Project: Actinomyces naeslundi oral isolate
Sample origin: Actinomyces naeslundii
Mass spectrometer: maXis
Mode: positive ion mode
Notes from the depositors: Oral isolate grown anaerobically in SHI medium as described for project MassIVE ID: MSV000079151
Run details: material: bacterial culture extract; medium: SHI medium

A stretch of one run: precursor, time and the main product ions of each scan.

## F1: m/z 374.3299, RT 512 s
127.1502 (12), 158.9843 (10), 193.9053 (14), 207.0746 (10), 255.2320 (60), 256.2337 (11), 277.0038 (11), 304.9449 (10), 306.9431 (10), 309.9945 (12), 313.0927 (9), 319.0047 (10), 322.2154 (10), 331.0923 (12), 337.3209 (10), 339.9908 (10), 347.9967 (10), 374.3266 (100)

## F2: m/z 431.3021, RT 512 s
154.9278 (13), 159.1176 (15), 181.9812 (13), 222.9023 (14), 226.9166 (15), 259.1946 (14), 265.0102 (16), 273.2242 (13), 274.1296 (13), 275.9647 (13), 297.0967 (16), 348.9032 (15), 351.9394 (13), 360.1482 (14), 368.3103 (13), 374.9050 (13), 410.8676 (13), 431.2983 (100)

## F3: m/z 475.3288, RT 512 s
162.0529 (74), 173.0749 (80), 225.9852 (81), 251.1802 (78), 279.9229 (78), 288.9108 (80), 313.2477 (88), 330.0827 (73), 341.1440 (100), 376.2009 (73), 379.2022 (68), 397.8935 (73), 405.1713 (81), 421.0512 (81), 424.1687 (70), 453.2182 (72), 455.6916 (78), 463.9578 (86)

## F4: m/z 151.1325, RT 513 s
107.0745 (4), 120.0806 (16), 121.0830 (4), 134.0962 (43), 135.1047 (100), 136.1074 (15), 149.1223 (4), 151.1309 (23)

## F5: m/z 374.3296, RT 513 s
145.0099 (12), 150.9628 (14), 159.1174 (10), 171.0362 (10), 207.0173 (11), 219.1271 (9), 238.0523 (11), 255.2312 (85), 256.2380 (18), 288.0523 (10), 310.9870 (9), 318.2055 (9), 319.9901 (11), 321.0626 (10), 330.0954 (10), 330.1587 (11), 352.7950 (10), 374.3252 (100)

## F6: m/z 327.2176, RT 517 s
133.0818 (12), 172.1285 (11), 197.9726 (11), 259.1660 (11), 260.9375 (11), 267.0844 (12), 269.0658 (14), 269.9446 (14), 276.0806 (12), 284.0939 (13), 285.2771 (30), 286.2969 (11), 301.2690 (15), 302.1470 (10), 314.8031 (13), 325.1408 (13), 325.2197 (14), 327.2127 (100)

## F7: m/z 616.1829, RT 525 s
138.0613 (3), 153.1322 (3), 361.3238 (3), 482.9586 (4), 498.1473 (13), 499.1440 (7), 499.2231 (4), 522.8499 (3), 543.1489 (8), 555.1685 (8), 556.1697 (6), 556.9773 (3), 557.1620 (100), 557.2463 (3), 558.1653 (47), 559.1649 (4), 614.1775 (19)

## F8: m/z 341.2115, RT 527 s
175.1100 (12), 215.1739 (9), 227.8529 (8), 243.0868 (9), 247.1293 (10), 249.0777 (11), 251.1329 (8), 267.6996 (10), 269.1832 (8), 276.9541 (8), 277.8922 (9), 281.0895 (8), 296.1970 (9), 303.2348 (11), 313.1984 (10), 326.2109 (8), 339.1890 (22), 341.2107 (100)

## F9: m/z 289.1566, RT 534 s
133.1023 (8), 175.1521 (8), 177.0293 (29), 187.1451 (9), 188.9080 (9), 195.0348 (9), 197.9164 (9), 201.1634 (8), 213.1264 (11), 233.0899 (45), 243.2109 (17), 247.2123 (8), 249.9610 (10), 251.0950 (8), 274.1196 (8), 287.1927 (8), 287.3114 (8), 289.1541 (100)

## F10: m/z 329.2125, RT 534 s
98.9835 (13), 111.9854 (15), 130.9664 (13), 201.0110 (13), 222.0177 (16), 232.0355 (13), 258.0616 (13), 262.9246 (12), 266.9901 (24), 267.1982 (12), 268.2794 (13), 276.1497 (15), 287.1274 (16), 289.1538 (100), 290.1573 (21), 301.1512 (13), 307.1580 (14), 327.1910 (17)

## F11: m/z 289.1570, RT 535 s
91.0603 (9), 136.9271 (7), 158.9266 (9), 171.1142 (10), 177.0308 (10), 190.9844 (10), 233.0897 (33), 240.9690 (9), 243.2078 (8), 243.9626 (11), 250.9406 (8), 265.8987 (12), 267.8917 (10), 272.0872 (8), 277.8391 (8), 287.1594 (14), 287.2287 (15), 289.1537 (100)

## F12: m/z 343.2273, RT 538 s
99.9819 (6), 119.0866 (5), 121.1040 (5), 125.0026 (6), 184.0650 (5), 191.0750 (6), 207.8714 (5), 255.1315 (6), 258.9414 (5), 267.1331 (5), 271.1962 (6), 273.2043 (5), 288.9512 (6), 298.9449 (6), 302.8839 (5), 324.1973 (5), 341.2099 (28), 343.2233 (100)

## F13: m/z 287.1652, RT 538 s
131.0882 (12), 134.9986 (12), 143.1086 (12), 145.0984 (12), 155.0863 (15), 185.1005 (15), 186.9191 (12), 201.9233 (16), 220.9336 (11), 227.1774 (14), 243.2045 (12), 249.1089 (12), 253.1616 (12), 257.1001 (15), 269.1242 (11), 269.1893 (21), 285.2848 (14), 287.1628 (100)

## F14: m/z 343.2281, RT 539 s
132.0527 (5), 135.1119 (3), 226.8504 (3), 250.1087 (3), 255.1268 (3), 261.2523 (3), 271.2007 (3), 279.1075 (4), 281.9608 (3), 295.1956 (3), 301.1372 (3), 323.0551 (4), 325.1941 (3), 326.7284 (3), 326.9119 (3), 330.1945 (4), 341.2090 (15), 343.2240 (100)

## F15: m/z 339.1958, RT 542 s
119.0845 (15), 131.0507 (14), 134.9988 (17), 166.9099 (15), 192.9198 (14), 199.0687 (13), 205.0376 (14), 232.9944 (20), 251.9755 (13), 285.9583 (16), 295.1992 (15), 301.2479 (15), 316.9781 (13), 322.1401 (16), 327.3331 (17), 337.1051 (20), 337.1416 (15), 339.1911 (100)

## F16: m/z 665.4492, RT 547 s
236.9234 (11), 343.2241 (19), 356.1030 (7), 356.1969 (11), 436.3085 (7), 440.6634 (8), 447.7772 (8), 455.8739 (8), 480.2153 (10), 491.7625 (9), 495.2552 (8), 519.6053 (8), 580.1285 (7), 616.4039 (11), 621.4276 (8), 645.0107 (7), 647.1707 (7), 665.4410 (100)

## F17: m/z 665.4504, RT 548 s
117.9924 (58), 258.1094 (63), 277.1195 (58), 316.8788 (56), 329.1936 (56), 342.2363 (59), 343.2235 (100), 360.2272 (50), 366.1667 (72), 411.9491 (55), 469.1158 (56), 486.0640 (58), 486.1606 (52), 554.4672 (47), 598.7933 (47), 601.0551 (47), 616.1768 (54), 637.1350 (59)

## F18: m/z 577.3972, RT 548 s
140.9642 (4), 179.9944 (4), 187.0797 (5), 189.1706 (4), 228.9837 (5), 347.7144 (6), 354.0967 (4), 382.2892 (4), 390.9370 (5), 397.9924 (5), 407.1564 (5), 407.3251 (5), 518.0687 (5), 518.3268 (4), 519.5736 (5), 569.8685 (4), 574.5004 (4), 577.3912 (100)

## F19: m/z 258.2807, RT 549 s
103.0720 (14), 135.1189 (15), 137.0924 (14), 161.1319 (11), 163.0296 (10), 171.0568 (9), 182.1153 (12), 195.1097 (18), 196.0839 (13), 210.9240 (10), 211.1090 (17), 212.0034 (13), 217.1576 (13), 224.1280 (8), 238.2241 (10), 255.1349 (13), 256.3023 (19), 258.2798 (100)

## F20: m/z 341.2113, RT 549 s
98.0019 (8), 121.1172 (9), 144.0767 (9), 145.1057 (9), 159.1174 (10), 162.8595 (9), 200.1485 (7), 201.0872 (10), 208.9316 (10), 251.9440 (8), 271.1589 (7), 283.1486 (7), 303.2444 (8), 328.7282 (9), 339.1863 (11), 339.2902 (16), 339.6532 (8), 341.2079 (100)

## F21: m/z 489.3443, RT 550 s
184.0732 (6), 235.1625 (5), 268.0122 (5), 271.1622 (7), 281.0928 (6), 316.1461 (6), 337.0979 (6), 340.0715 (5), 353.0566 (6), 376.2317 (6), 420.2593 (5), 422.9522 (7), 425.1817 (6), 446.1745 (7), 462.1719 (7), 466.2325 (6), 486.2982 (5), 489.3385 (100)

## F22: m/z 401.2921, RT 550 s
116.9743 (54), 118.9673 (54), 193.9579 (44), 297.9926 (47), 315.9834 (45), 320.9234 (54), 328.9844 (49), 332.2557 (45), 339.1564 (47), 341.2063 (74), 346.6651 (52), 348.9923 (45), 356.9939 (48), 366.7383 (45), 369.0131 (100), 371.7442 (48), 377.9998 (89), 387.0052 (53)

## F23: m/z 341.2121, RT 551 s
100.9314 (8), 111.0418 (6), 137.0925 (7), 150.9775 (7), 161.9619 (8), 184.0759 (8), 203.1016 (7), 238.0953 (6), 248.0705 (7), 253.9572 (9), 293.0525 (9), 301.1410 (7), 318.7062 (8), 319.9545 (6), 337.1784 (6), 338.3415 (8), 339.1971 (6), 341.2086 (100)

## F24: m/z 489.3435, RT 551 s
161.0310 (9), 162.9510 (9), 173.0802 (9), 184.0786 (8), 203.0506 (8), 216.8646 (9), 223.8929 (9), 231.0635 (10), 291.0357 (11), 320.0613 (7), 361.8157 (9), 383.1772 (11), 409.4127 (11), 426.1261 (9), 445.1537 (8), 462.1806 (11), 479.9807 (8), 489.3395 (100)

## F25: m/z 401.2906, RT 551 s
136.9271 (12), 163.9280 (12), 184.0705 (11), 191.9592 (12), 235.0557 (20), 296.7846 (14), 315.9551 (13), 338.9787 (13), 340.9823 (12), 341.2112 (13), 343.9434 (16), 349.9858 (14), 362.0883 (16), 377.0004 (12), 383.0564 (16), 387.0162 (15), 395.9665 (14), 401.2866 (100)

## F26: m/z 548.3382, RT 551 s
104.1071 (10), 181.0776 (10), 184.0748 (100), 185.0766 (10), 197.0104 (8), 243.1771 (8), 337.1053 (10), 341.2102 (8), 427.2443 (10), 453.1505 (11), 473.4235 (9), 476.7854 (9), 479.9106 (12), 480.7393 (8), 482.8142 (11), 501.5291 (9), 511.4001 (8), 529.7852 (13)

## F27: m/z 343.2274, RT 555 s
158.9341 (8), 177.9870 (7), 199.1503 (8), 225.1214 (9), 237.0615 (6), 250.9058 (6), 263.1990 (8), 264.2655 (9), 279.1110 (10), 284.9733 (7), 301.1747 (11), 302.9153 (6), 317.2015 (11), 323.2056 (7), 325.2159 (8), 330.2129 (6), 341.2086 (65), 343.2233 (100)

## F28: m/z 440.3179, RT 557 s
98.9854 (12), 136.1271 (14), 142.0264 (30), 155.1830 (11), 156.0221 (12), 299.2754 (13), 358.2960 (12), 361.3160 (12), 380.2595 (13), 384.3154 (15), 397.2716 (100), 398.2737 (37), 399.2817 (14), 422.3024 (30), 430.0789 (12), 438.2865 (23), 438.3833 (24), 440.3127 (62)

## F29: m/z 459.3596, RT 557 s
163.0678 (4), 170.9294 (4), 199.0267 (5), 227.1834 (4), 246.1495 (4), 282.2284 (3), 291.9292 (4), 307.0475 (4), 320.0825 (4), 343.2275 (3), 345.1179 (3), 368.3483 (5), 401.2505 (5), 419.2512 (9), 426.5163 (4), 447.2428 (4), 457.3413 (4), 459.3533 (100)

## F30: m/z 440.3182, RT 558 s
256.2838 (14), 299.2943 (20), 300.2953 (22), 357.1479 (17), 365.1371 (18), 379.2610 (14), 397.2708 (100), 398.2705 (29), 402.3325 (17), 403.3366 (17), 420.3431 (16), 421.3451 (13), 422.3044 (48), 423.3054 (17), 433.6936 (15), 438.2839 (19), 438.3766 (27), 438.7846 (13)
